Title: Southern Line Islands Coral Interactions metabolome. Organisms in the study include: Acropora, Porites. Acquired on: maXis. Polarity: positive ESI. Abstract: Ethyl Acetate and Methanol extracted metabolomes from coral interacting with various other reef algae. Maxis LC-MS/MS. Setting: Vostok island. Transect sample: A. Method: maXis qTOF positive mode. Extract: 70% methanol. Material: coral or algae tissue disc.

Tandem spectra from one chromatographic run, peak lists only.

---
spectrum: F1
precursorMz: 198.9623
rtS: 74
mass_to_charge: [59.0225,100.9258,106.9887,120.9591,125.9858,131.0874,134.9367,138.9633,140.9841,152.9542,156.9597,157.9620,165.9653,174.9699]
h: [0.34,0.31,0.35,0.35,0.33,0.34,0.30,1.00,0.28,0.28,0.74,0.32,0.30,0.47]

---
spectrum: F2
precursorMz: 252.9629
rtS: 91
mass_to_charge: [82.9767,134.0919,138.9614,158.9539,160.9828,186.8991,198.9299,200.9196,200.9454,203.9422,211.9087,216.9356,234.9506,236.9478]
h: [0.43,0.33,0.36,0.44,0.39,0.36,0.87,0.47,0.39,0.44,0.46,0.36,1.00,0.58]

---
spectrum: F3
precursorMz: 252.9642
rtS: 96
mass_to_charge: [113.9368,115.0229,138.9684,152.9517,166.9539,174.9080,183.9099,198.9290,199.9063,216.9307,234.9443,235.9409,236.9401,239.9288]
h: [0.25,0.23,0.26,0.29,0.33,0.29,0.23,1.00,0.25,0.57,0.33,0.24,0.22,0.36]

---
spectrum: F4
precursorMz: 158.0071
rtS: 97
mass_to_charge: [98.9579,106.9659,106.9896,110.0111,112.9679,114.8563,115.9679,124.9727,125.0046,133.1002,135.0198,135.9766,142.9841,144.9652]
h: [0.67,0.79,0.80,0.64,0.77,0.69,0.85,0.70,0.56,0.62,0.54,1.00,0.89,0.66]

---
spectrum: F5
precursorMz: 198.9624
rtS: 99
mass_to_charge: [114.9331,116.9304,118.0738,120.9546,134.9435,134.9920,138.9538,140.0472,140.9602,156.9631,158.9727,174.9783,191.9389,194.9924]
h: [0.39,0.40,0.37,0.27,0.33,0.29,0.53,0.28,0.32,1.00,0.28,0.52,0.27,0.27]

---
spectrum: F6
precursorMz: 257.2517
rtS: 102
mass_to_charge: [130.9392,136.9183,156.0986,168.9243,168.9683,176.1047,186.9289,186.9561,198.9225,200.9195,201.9177,212.9209,218.9402,220.9202]
h: [0.28,0.35,0.44,0.31,0.43,0.36,0.31,0.33,0.46,1.00,0.38,0.48,0.35,0.50]

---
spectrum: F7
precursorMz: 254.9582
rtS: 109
mass_to_charge: [110.9756,119.0860,156.9551,165.9011,180.9233,198.9137,198.9317,200.9135,201.9164,208.9241,209.9516,216.9367,218.9387,252.9541]
h: [0.26,0.32,0.25,0.26,0.27,0.41,1.00,0.29,0.38,0.28,0.31,0.69,0.29,0.27]

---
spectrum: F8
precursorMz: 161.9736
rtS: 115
mass_to_charge: [97.0684,98.9620,116.0541,117.0681,120.9395,124.0054,124.9736,126.9684,143.0705,144.0823,145.0901,146.0892,153.0231,160.0977]
h: [0.29,0.27,0.21,0.21,0.22,0.23,0.25,0.27,0.30,1.00,0.27,0.24,0.20,0.20]

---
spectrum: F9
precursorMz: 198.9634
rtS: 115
mass_to_charge: [101.9497,116.9327,116.9754,120.9507,122.9514,131.9570,139.9579,140.9576,152.9517,156.9636,158.9645,168.9658,176.9761,197.0184]
h: [0.28,0.37,0.26,0.36,0.29,0.32,0.30,0.37,0.24,1.00,0.38,0.28,0.31,0.23]

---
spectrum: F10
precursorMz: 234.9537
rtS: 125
mass_to_charge: [115.9619,125.9367,145.0686,146.9613,148.9430,160.9046,162.9053,176.9302,180.9262,182.9773,198.9298,211.9291,216.9390,220.8880]
h: [0.48,0.40,0.44,0.39,0.38,0.43,0.47,0.50,0.52,0.46,1.00,0.42,0.40,0.50]

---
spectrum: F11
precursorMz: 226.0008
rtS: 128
mass_to_charge: [96.9410,101.9481,104.9623,114.9589,118.9645,120.9591,138.9623,144.9678,159.9516,166.9513,169.0900,174.9853,180.9904,184.9714]
h: [0.46,0.37,0.39,0.36,0.71,0.44,1.00,0.38,0.44,0.79,0.55,0.62,0.39,0.41]

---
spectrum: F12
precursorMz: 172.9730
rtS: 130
mass_to_charge: [90.9025,97.9587,111.0134,116.9340,116.9430,120.9240,134.9427,135.9442,138.9520,154.9519,156.9612,157.9592,166.9615,168.1389]
h: [0.24,0.36,0.24,0.35,0.47,0.37,0.27,0.37,1.00,0.33,0.98,0.36,0.32,0.34]
